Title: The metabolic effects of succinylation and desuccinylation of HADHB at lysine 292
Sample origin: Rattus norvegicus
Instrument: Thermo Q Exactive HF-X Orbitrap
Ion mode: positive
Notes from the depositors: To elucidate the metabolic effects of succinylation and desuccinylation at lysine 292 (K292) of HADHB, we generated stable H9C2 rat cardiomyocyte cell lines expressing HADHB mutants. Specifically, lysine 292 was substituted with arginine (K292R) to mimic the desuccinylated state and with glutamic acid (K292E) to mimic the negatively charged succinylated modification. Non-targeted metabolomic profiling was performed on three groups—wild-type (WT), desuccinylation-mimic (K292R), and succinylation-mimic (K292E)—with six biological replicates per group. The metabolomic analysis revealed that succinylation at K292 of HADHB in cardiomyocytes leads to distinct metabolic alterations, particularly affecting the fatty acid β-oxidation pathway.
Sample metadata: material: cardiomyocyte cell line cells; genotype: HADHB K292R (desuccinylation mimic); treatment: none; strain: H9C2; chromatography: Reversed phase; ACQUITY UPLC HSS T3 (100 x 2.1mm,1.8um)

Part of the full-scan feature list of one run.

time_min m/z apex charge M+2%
1.33 146.0812 2.8e6 - -
1.33 405.0093 2.5e6 - -
1.33 135.1169 1.1e6 - -
1.33 520.1403 1.1e6 - -
1.33 245.1371 1.0e6 - -
1.33 597.9078 1.0e6 - -
1.33 96.9224 9.9e5 - -
1.33 233.1158 9.0e5 - -
1.33 175.0965 8.4e5 - -
1.34 323.0700 9.1e6 2 -
1.34 645.1293 1.7e6 - -
1.34 229.1436 8.1e5 - -
1.36 288.6787 8.0e6 2 -
1.36 220.1180 4.9e6 - -
1.36 208.1127 3.3e6 - -
1.36 260.1684 2.7e6 - -
1.36 114.0553 2.4e6 - -
1.36 314.0919 1.5e6 - -
1.36 262.1648 1.5e6 - -
1.36 247.1289 1.4e6 - -
1.36 102.0594 9.3e5 - -
1.36 167.0702 9.2e5 - -
1.36 82.9453 9.0e5 - -
1.37 300.6767 7.2e6 2 -
1.37 227.1263 7.1e6 - -
1.37 452.2511 3.7e6 - -
1.37 253.9504 3.5e6 - -
1.37 183.1100 1.9e6 - -
1.37 271.0923 1.7e6 - -
1.37 250.1529 1.3e6 - -
1.37 313.2354 1.1e6 - -
1.37 209.1156 1.0e6 - -
1.37 153.0110 9.9e5 - -
1.37 318.1905 9.3e5 - -
1.37 143.0814 8.3e5 - -
1.38 221.0923 5.9e6 1 -
1.38 189.1235 4.5e6 - -
1.38 381.2134 2.3e6 - -
1.38 170.0803 9.9e5 - -
1.38 215.1265 8.7e5 - -
1.40 203.0816 2.2e6 - -
1.40 170.1541 1.2e6 - -
1.40 201.6393 1.1e6 - -
1.40 242.1001 1.1e6 - -
1.40 97.0402 8.9e5 - -
1.40 144.1019 8.2e5 - -
1.40 222.1122 8.0e5 - -
1.41 234.9569 4.6e6 - -
1.41 219.1341 2.2e6 - -
1.41 97.0290 1.8e6 - -
1.41 188.1641 1.7e6 - -
1.41 137.6102 1.7e6 - -
1.41 116.9949 1.2e6 - -
1.41 98.0969 1.2e6 - -
1.41 237.6374 1.0e6 - -
1.41 205.0972 1.0e6 - -
1.41 219.1745 9.9e5 - -
1.41 142.0862 8.3e5 - -
1.42 243.4811 1.5e6 - -
1.42 251.1497 1.1e6 - -
1.42 359.6961 9.8e5 - -
1.42 197.0789 8.2e5 - -
1.42 270.9332 7.8e5 - -
1.42 111.9846 7.7e5 - -
1.43 610.1866 1.5e6 - -
1.43 656.2837 1.3e6 - -
1.43 274.5128 7.4e5 - -
1.45 151.0969 3.6e6 - -
1.45 188.1281 8.5e5 - -
1.45 112.8960 7.5e5 - -
1.46 286.7916 5.5e6 3 -
1.46 231.0834 7.9e5 - -
1.46 260.1389 7.6e5 - -
1.47 168.1233 1.5e6 - -
1.47 429.6852 1.0e6 - -
1.47 116.5243 8.1e5 - -
1.48 126.0219 2.8e6 - -
1.48 389.1323 1.9e6 - -
1.48 530.2436 1.3e6 - -
1.48 192.0955 1.0e6 - -
1.48 91.5053 8.4e5 - -
1.49 205.0642 5.1e6 1 -
1.49 236.9568 1.6e6 - -
1.51 128.0709 2.7e6 - -
1.51 161.0186 1.5e6 - -
1.51 102.5359 1.1e6 - -
1.52 109.0227 1.9e6 - -
1.52 99.0558 7.4e5 - -
1.53 378.1330 3.1e6 1 -
1.53 150.0559 1.1e6 - -
1.53 348.9905 1.1e6 - -
1.56 116.0531 4.1e6 - -
1.56 102.6173 2.0e6 - -
1.57 104.9928 5.4e6 - -
1.57 129.0548 2.6e6 - -
1.57 99.0808 2.4e6 - -
1.57 145.1221 9.1e5 - -
1.57 81.0535 9.0e5 - -
1.58 113.9638 4.3e6 - -
1.58 123.0403 8.9e5 - -
1.58 429.0883 8.6e5 - -
1.59 99.5125 2.4e6 - -
1.59 127.1117 1.9e6 - -
1.59 115.0503 1.1e6 - -
1.59 328.0107 9.6e5 - -
1.59 183.1011 7.9e5 - -
1.61 115.9645 1.1e6 - -
1.61 95.0608 7.4e5 - -
1.62 310.1132 1.1e6 - -
1.62 164.0297 1.1e6 - -
1.62 330.0091 1.1e6 - -
1.62 593.1572 9.1e5 - -
1.62 112.0508 8.9e5 - -
1.62 85.5909 8.6e5 - -
1.62 537.1658 8.0e5 - -
1.63 135.0806 1.2e6 - -
1.63 139.4968 1.2e6 - -
1.64 483.9919 8.4e5 - -
1.66 85.0892 6.1e6 - -
1.66 84.0642 5.5e6 - -
1.66 164.0738 5.3e6 - -
1.67 620.9341 6.3e6 - -
1.67 224.1281 3.3e6 - -
1.67 208.0052 2.6e6 - -
1.67 217.1801 1.2e6 - -
1.67 204.0446 8.4e5 - -
1.67 91.0279 8.2e5 - -
1.67 221.1538 7.7e5 - -
1.68 187.1441 6.0e6 - -
1.68 152.0163 1.2e6 - -
1.68 131.9745 1.1e6 - -
1.68 146.0194 9.6e5 - -
1.69 166.0989 5.1e6 - -
1.69 139.9821 1.4e6 - -
1.71 256.7892 1.4e6 - -
1.71 77.0391 1.3e6 - -
1.71 123.0805 1.1e6 - -
1.71 241.0493 9.0e5 - -
1.71 163.0182 8.7e5 - -
1.71 193.1225 7.5e5 - -
1.72 85.0765 5.6e6 - -
1.72 140.0021 3.0e6 - -
1.72 82.5377 1.7e6 - -
1.72 139.0754 1.3e6 - -
1.72 187.0455 1.3e6 - -
1.72 272.1102 1.3e6 - -
1.73 199.1689 3.9e6 - -
1.73 166.0599 2.8e6 - -
1.73 258.1634 2.3e6 - -
1.73 415.2073 1.4e6 - -
1.73 129.0662 1.2e6 - -
1.73 113.0964 1.2e6 - -
1.74 204.0868 3.0e6 - -
1.74 207.1129 2.6e6 - -
1.74 181.9929 2.5e6 - -
1.74 163.1243 1.1e6 - -
1.76 93.6023 6.7e6 - -
1.76 121.0783 3.0e6 - -
1.76 196.0038 2.8e6 - -
1.76 186.0757 2.0e6 - -
1.76 165.0512 2.0e6 - -
1.76 77.0388 1.8e6 - -
1.76 79.0549 1.8e6 - -
1.76 633.7859 1.5e6 - -
1.76 138.0549 1.5e6 - -
1.76 201.0885 1.3e6 - -
1.76 96.0445 1.3e6 - -
1.76 323.0689 1.1e6 - -
1.76 81.0533 7.6e5 - -
1.77 210.0506 8.9e6 - -
1.77 144.0805 8.8e6 - -
1.77 214.9876 6.3e6 - -
1.77 93.0704 6.3e6 - -
1.77 121.0649 4.9e6 - -
1.77 119.0735 4.2e6 - -
1.77 190.0863 2.5e6 - -
1.77 250.1278 2.1e6 - -
1.77 148.0754 1.9e6 - -
1.77 291.2523 1.8e6 - -
1.77 166.6519 1.5e6 - -
1.77 127.0870 1.2e6 - -
1.77 113.0171 1.2e6 - -
1.77 121.1014 1.1e6 - -
1.77 124.0589 1.1e6 - -
1.77 158.0812 1.0e6 - -
1.78 185.0489 6.1e6 - -
1.78 203.2231 3.5e6 - -
1.78 105.0703 3.0e6 - -
1.78 519.1371 2.0e6 - -
1.78 331.1646 1.4e6 - -
1.78 102.0594 1.4e6 - -
1.78 100.0398 1.3e6 - -
1.78 89.0795 1.2e6 - -
1.78 119.7387 1.0e6 - -
1.78 98.9883 9.5e5 - -
1.78 224.0398 8.4e5 - -
1.79 438.9007 5.9e6 - -
1.79 131.1178 4.1e6 - -
1.79 209.0918 2.5e6 - -
1.79 134.0270 2.4e6 - -
